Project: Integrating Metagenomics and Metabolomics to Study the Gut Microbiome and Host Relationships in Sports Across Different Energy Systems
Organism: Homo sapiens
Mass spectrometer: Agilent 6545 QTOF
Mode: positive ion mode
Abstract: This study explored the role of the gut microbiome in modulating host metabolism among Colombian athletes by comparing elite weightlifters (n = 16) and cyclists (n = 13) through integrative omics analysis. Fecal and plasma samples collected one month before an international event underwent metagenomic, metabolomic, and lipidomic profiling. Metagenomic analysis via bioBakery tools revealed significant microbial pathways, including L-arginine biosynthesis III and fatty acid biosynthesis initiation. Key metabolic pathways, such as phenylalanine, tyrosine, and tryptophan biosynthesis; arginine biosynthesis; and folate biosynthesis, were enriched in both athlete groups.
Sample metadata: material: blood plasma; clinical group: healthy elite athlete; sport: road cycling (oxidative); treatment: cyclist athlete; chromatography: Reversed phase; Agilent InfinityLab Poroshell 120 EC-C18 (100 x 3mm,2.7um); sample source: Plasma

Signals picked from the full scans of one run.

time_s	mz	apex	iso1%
663	279.233	1.5e3	-
664	385.274	9.4e3	31
664	500.275	7.4e3	-
664	306.280	4.3e3	-
664	460.283	3.4e3	-
664	577.209	2.5e3	-
664	805.553	1.8e3	-
664	121.101	1.4e3	-
665	508.340	5.8e3	-
665	1003.579	3.7e3	-
665	479.333	3.3e3	39
665	780.552	3.0e3	53
665	256.299	2.8e3	-
665	527.336	2.5e3	-
665	165.055	1.5e3	-
665	812.615	1.3e3	46
666	606.296	4.6e3	-
666	484.282	2.4e3	-
666	291.195	1.3e3	-
667	281.296	6.3e3	-
667	865.342	5.2e3	46
667	1083.640	4.3e3	57
667	997.624	3.7e3	-
667	1045.625	3.6e3	51
667	1058.645	3.6e3	-
667	588.314	3.1e3	31
667	550.328	2.0e3	-
667	386.327	2.0e3	-
667	610.308	1.9e3	-
667	622.264	1.8e3	-
667	574.302	1.4e3	-
667	624.265	1.3e3	-
668	125.000	9.7e3	-
668	1077.630	8.7e3	100
668	562.309	8.6e3	53
668	548.300	7.8e3	69
668	258.111	7.8e3	-
668	1090.129	7.3e3	154
668	806.465	6.8e3	-
668	574.260	5.8e3	39
668	539.314	5.7e3	74
668	623.441	5.5e3	-
668	532.321	4.9e3	56
668	1069.134	4.2e3	121
668	531.325	3.9e3	79
668	483.250	3.8e3	30
668	790.991	3.3e3	94
668	571.298	3.0e3	51
668	798.979	3.0e3	105
668	604.292	2.5e3	49
668	615.263	2.4e3	54
668	591.266	2.4e3	-
668	1096.594	2.1e3	71
668	801.984	2.0e3	-
668	521.058	1.6e3	-
668	817.458	1.5e3	122
668	807.337	1.4e3	-
668	263.237	1.3e3	-
669	818.463	5.4e3	95
669	559.801	3.3e3	-
669	637.420	3.1e3	-
669	551.816	2.6e3	-
669	1093.132	2.4e3	-
669	240.100	2.3e3	-
669	560.801	2.0e3	102
669	811.481	1.8e3	-
669	1083.147	1.6e3	-
669	1094.640	1.5e3	-
669	822.979	1.3e3	-
669	1098.656	1.3e3	166
670	1074.656	8.0e3	120
670	526.330	7.2e3	-
670	803.987	6.5e3	71
670	560.299	6.5e3	32
670	1087.160	5.2e3	-
670	815.987	4.3e3	106
670	803.492	3.8e3	-
670	830.462	3.5e3	120
670	598.261	3.3e3	62
670	445.295	3.2e3	-
670	570.796	2.5e3	-
670	81.938	2.3e3	-
670	815.493	2.3e3	-
670	578.259	2.0e3	-
670	1086.152	1.5e3	-
670	842.461	1.3e3	-
671	643.257	6.0e3	35
671	586.309	4.7e3	44
671	472.343	2.5e3	-
671	612.313	1.6e3	-
671	473.347	1.5e3	-
672	609.230	4.0e3	38
672	658.291	3.5e3	-
672	682.291	3.2e3	-
672	687.243	2.6e3	-
672	633.230	2.5e3	-
672	630.297	2.2e3	-
672	625.247	2.1e3	-
672	711.244	2.0e3	-
672	677.216	1.8e3	-
672	634.234	1.7e3	-
672	642.248	1.4e3	-
673	149.023	3.7e3	-
673	667.188	1.7e3	-
673	437.194	1.4e3	-
673	117.935	1.3e3	-
674	496.340	4.3e3	-
674	512.352	1.3e3	-
674	121.072	1.3e3	-
676	315.196	7.1e3	18
676	242.285	4.1e3	-
676	133.101	3.5e3	-
676	337.178	2.8e3	-
676	85.945	2.3e3	-
676	105.070	2.2e3	-
676	279.232	1.4e3	-
677	100.957	3.2e3	-
677	468.346	2.6e3	-
677	331.263	2.1e3	-
677	189.091	1.9e3	-
677	479.262	1.5e3	-
678	118.086	9.1e3	-
678	194.118	4.4e3	-
678	478.293	3.4e3	-
678	186.222	1.7e3	-
678	158.190	1.5e3	-
679	73.945	3.7e3	-
679	562.301	2.9e3	-
679	299.398	1.7e3	-
680	90.948	3.4e3	-
680	530.320	1.4e3	-
680	544.385	1.3e3	-
681	466.330	1.9e3	-
681	70.942	1.3e3	-
682	542.322	5.6e3	-
682	558.296	1.6e3	-
682	588.235	1.5e3	60
683	1016.671	9.8e3	-
683	522.797	6.6e3	91
683	770.464	6.2e3	123
683	830.552	6.0e3	-
683	1074.596	5.7e3	62
683	598.265	5.4e3	33
683	240.100	5.0e3	-
683	459.249	4.9e3	-
683	258.110	4.8e3	-
683	841.343	4.6e3	-
683	515.312	4.5e3	-
683	524.299	4.5e3	-
683	277.216	4.1e3	-
683	1035.638	4.0e3	-
683	166.063	3.9e3	-
683	613.420	3.4e3	-
683	564.315	3.3e3	39
683	507.324	3.0e3	-
683	765.986	2.5e3	-
683	591.262	2.3e3	-
683	578.254	2.2e3	-
683	399.359	2.2e3	-
683	593.263	2.1e3	-
683	1091.594	2.0e3	65
683	552.260	1.9e3	-
683	830.496	1.8e3	-
683	295.227	1.7e3	-
683	295.195	1.5e3	-
683	212.053	1.4e3	-
684	538.309	7.9e3	35
684	580.292	3.2e3	-
684	185.103	2.0e3	-
684	804.978	1.9e3	114
684	863.324	1.4e3	-
684	1090.593	1.4e3	-
684	783.337	1.3e3	-
685	528.309	8.4e3	37
685	585.228	5.3e3	43
685	579.262	3.9e3	40
685	780.554	3.7e3	-
685	618.247	3.4e3	52
685	663.244	2.7e3	52
685	807.572	1.8e3	-
685	533.788	1.7e3	-
685	806.320	1.6e3	-
685	823.333	1.4e3	-
685	634.224	1.4e3	-
686	424.343	5.3e3	-
686	804.553	3.3e3	-
686	634.291	2.8e3	-
686	606.297	2.3e3	-
686	448.344	2.2e3	-
686	437.374	2.0e3	-
686	786.653	1.9e3	57
686	555.293	1.8e3	-
686	327.079	1.7e3	-
686	653.215	1.6e3	-
686	412.344	1.4e3	-
687	506.360	2.3e3	-
688	398.328	3.0e3	-
688	116.972	2.1e3	-
689	592.337	5.8e3	-
689	224.128	3.4e3	-
